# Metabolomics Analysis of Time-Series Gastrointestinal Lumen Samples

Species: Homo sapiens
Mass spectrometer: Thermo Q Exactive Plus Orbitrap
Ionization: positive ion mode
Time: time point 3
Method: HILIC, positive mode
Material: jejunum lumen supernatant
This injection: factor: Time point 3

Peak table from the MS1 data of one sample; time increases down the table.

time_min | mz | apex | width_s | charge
2.23 | 522.075 | 5.8e5 | 8 | 1
2.24 | 74.097 | 1.9e6 | 3 | -
2.27 | 153.066 | 2.2e6 | 6 | 1
2.27 | 144.983 | 1.3e6 | 9 | -
2.27 | 171.077 | 9.7e5 | 3 | 1
2.27 | 339.346 | 4.0e5 | 10 | -
2.27 | 478.198 | 2.8e5 | 10 | -
2.28 | 74.097 | 1.8e6 | 3 | -
2.30 | 118.065 | 2.6e6 | 5 | -
2.30 | 74.097 | 2.0e6 | 9 | -
2.30 | 426.322 | 1.9e6 | 6 | 1
2.30 | 454.354 | 1.4e6 | 5 | 1
2.30 | 383.400 | 5.6e5 | 5 | 1
2.30 | 134.081 | 3.0e5 | 4 | -
2.30 | 163.133 | 1.1e6 | 10 | -
2.30 | 88.112 | 8.8e5 | 4 | -
2.30 | 431.385 | 7.4e5 | 58 | 1
2.30 | 631.242 | 3.0e5 | 7 | 1
2.30 | 116.144 | 2.4e5 | 78 | -
2.32 | 77.039 | 1.7e6 | 24 | -
2.32 | 214.102 | 1.1e6 | 92 | 1
2.32 | 214.032 | 7.0e5 | 8 | -
2.33 | 214.151 | 3.8e5 | 5 | -
2.33 | 369.385 | 2.9e5 | 2 | -
2.33 | 235.181 | 2.4e5 | 3 | -
2.34 | 60.045 | 7.1e5 | 5 | -
2.34 | 146.082 | 2.8e5 | 3 | -
2.34 | 86.060 | 3.6e5 | 4 | -
2.34 | 366.239 | 2.9e5 | 7 | -
2.35 | 321.182 | 4.7e5 | 5 | 1
2.35 | 214.036 | 3.6e5 | 7 | -
2.36 | 102.128 | 1.3e6 | 9 | -
2.39 | 867.648 | 1.3e6 | 4 | 1
2.39 | 583.256 | 1.1e6 | 9 | 1
2.39 | 163.133 | 1.1e6 | 12 | -
2.39 | 451.354 | 7.8e5 | 7 | 1
2.39 | 418.323 | 4.0e5 | 6 | -
2.40 | 396.112 | 7.1e5 | 6 | 1
2.41 | 60.045 | 8.5e5 | 7 | -
2.41 | 180.102 | 3.3e5 | 4 | -
